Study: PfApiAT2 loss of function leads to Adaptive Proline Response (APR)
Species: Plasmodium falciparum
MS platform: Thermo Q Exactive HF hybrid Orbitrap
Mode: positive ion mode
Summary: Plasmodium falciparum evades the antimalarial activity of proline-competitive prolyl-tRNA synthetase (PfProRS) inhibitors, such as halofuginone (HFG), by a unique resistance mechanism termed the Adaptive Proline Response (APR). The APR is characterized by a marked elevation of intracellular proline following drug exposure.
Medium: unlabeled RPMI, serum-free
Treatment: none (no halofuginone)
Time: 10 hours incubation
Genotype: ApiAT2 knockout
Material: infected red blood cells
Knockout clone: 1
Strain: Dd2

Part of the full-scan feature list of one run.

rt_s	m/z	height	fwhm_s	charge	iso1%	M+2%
113	450.269	9.8e5	3	1	23	-
113	448.186	7.4e5	4	1	31	-
113	279.112	7.2e5	5	1	22	-
113	227.127	5.9e5	7	-	-	-
113	618.581	4.6e5	3	1	44	-
113	484.163	4.1e5	5	-	-	-
113	581.239	3.0e5	4	1	47	-
113	480.212	2.8e5	6	-	-	-
113	178.086	6.2e5	3	-	-	-
113	210.112	2.9e5	3	-	-	-
114	432.191	1.7e6	5	1	26	-
114	663.241	9.6e5	5	1	36	10
114	496.244	3.8e5	3	-	-	-
114	592.566	3.7e5	3	1	40	-
114	600.571	3.2e5	3	-	-	-
114	634.234	2.8e5	5	-	-	-
114	611.249	2.5e6	7	1	45	-
114	508.207	1.3e6	4	1	31	-
114	564.534	8.6e5	3	-	-	-
114	441.209	6.8e5	3	1	21	-
114	436.253	3.0e5	3	-	-	-
114	574.555	2.9e5	3	1	48	-
114	566.550	6.0e5	3	1	40	-
114	510.224	5.1e5	2	1	28	-
114	195.138	2.9e5	5	-	-	-
115	546.524	6.9e5	3	1	40	-
115	633.230	5.4e5	5	-	-	-
115	561.504	4.1e5	3	-	-	-
115	565.537	2.9e5	3	-	-	-
115	368.388	7.6e5	2	1	26	-
115	399.249	7.1e5	2	1	16	-
116	518.493	1.3e6	3	1	42	-
116	536.503	1.2e6	3	1	40	-
116	560.500	1.1e6	2	-	-	-
116	558.484	3.2e5	2	-	-	-
116	703.706	2.1e6	2	1	63	18
116	75.073	1.6e6	3	-	-	-
116	388.354	8.2e5	2	1	24	-
116	540.536	7.4e5	3	1	48	-
116	492.477	7.1e5	3	-	-	-
116	506.492	5.0e5	3	1	52	-
116	338.387	3.8e5	3	-	-	-
116	524.503	3.5e5	3	-	-	-
116	364.356	3.3e5	2	-	-	-
116	510.488	5.9e5	3	1	52	-
116	509.278	4.3e5	7	-	-	-
116	275.258	4.2e5	4	-	-	-
117	71.085	2.7e5	4	-	-	-
117	352.356	7.0e5	4	-	-	-
117	493.480	3.2e5	3	-	-	-
117	164.107	2.7e5	3	-	-	-
117	75.072	1.0e6	1	-	-	-
117	254.211	9.6e5	4	-	-	-
117	724.525	6.3e5	2	1	61	-
117	625.264	5.6e5	8	1	41	-
117	240.232	5.6e5	4	-	-	-
117	114.092	5.3e5	13	-	-	-
117	296.295	3.0e5	3	-	-	-
117	383.400	2.7e5	2	-	-	-
117	376.296	6.8e5	2	-	-	-
117	156.138	2.8e5	5	-	-	-
118	408.307	3.2e6	3	1	26	-
118	75.074	3.1e6	3	-	-	-
118	211.169	1.9e6	3	-	-	-
118	75.185	1.5e6	3	-	-	-
118	339.323	1.4e6	4	-	-	-
118	250.177	1.2e6	3	-	-	-
118	245.174	1.1e6	3	-	-	-
118	256.227	7.8e5	5	-	-	-
118	199.188	7.7e5	3	-	-	-
118	221.175	7.4e5	3	-	-	-
118	254.247	7.0e5	3	-	-	-
118	84.835	5.9e5	4	-	-	-
118	339.053	5.3e5	3	-	-	-
118	236.162	5.2e5	3	-	-	-
118	149.132	4.7e5	3	-	-	-
118	268.263	4.4e5	3	-	-	-
118	75.184	4.3e5	3	-	-	-
118	136.021	3.8e5	3	-	-	-
118	174.136	3.6e5	2	-	-	-
118	697.656	3.5e5	3	-	-	-
118	242.175	3.0e5	3	-	-	-
118	142.122	2.8e5	5	-	-	-
118	208.169	3.5e6	3	1	10	-
118	209.153	2.7e6	3	1	17	-
118	409.174	2.1e6	3	1	24	-
118	84.584	1.9e6	4	-	-	-
118	191.143	1.8e6	3	1	17	-
118	193.159	1.6e6	3	1	16	-
118	163.148	1.0e6	2	-	-	-
118	181.158	9.1e5	4	-	-	-
118	303.304	8.7e5	3	1	33	-
118	175.148	7.9e5	3	-	-	-
118	170.154	6.5e5	4	-	-	-
118	227.164	6.0e5	3	-	-	-
118	272.222	5.7e5	5	-	-	-
118	184.169	5.6e5	4	-	-	-
118	266.172	5.4e5	3	-	-	-
118	266.211	5.3e5	2	-	-	-
118	337.637	4.8e5	4	-	-	-
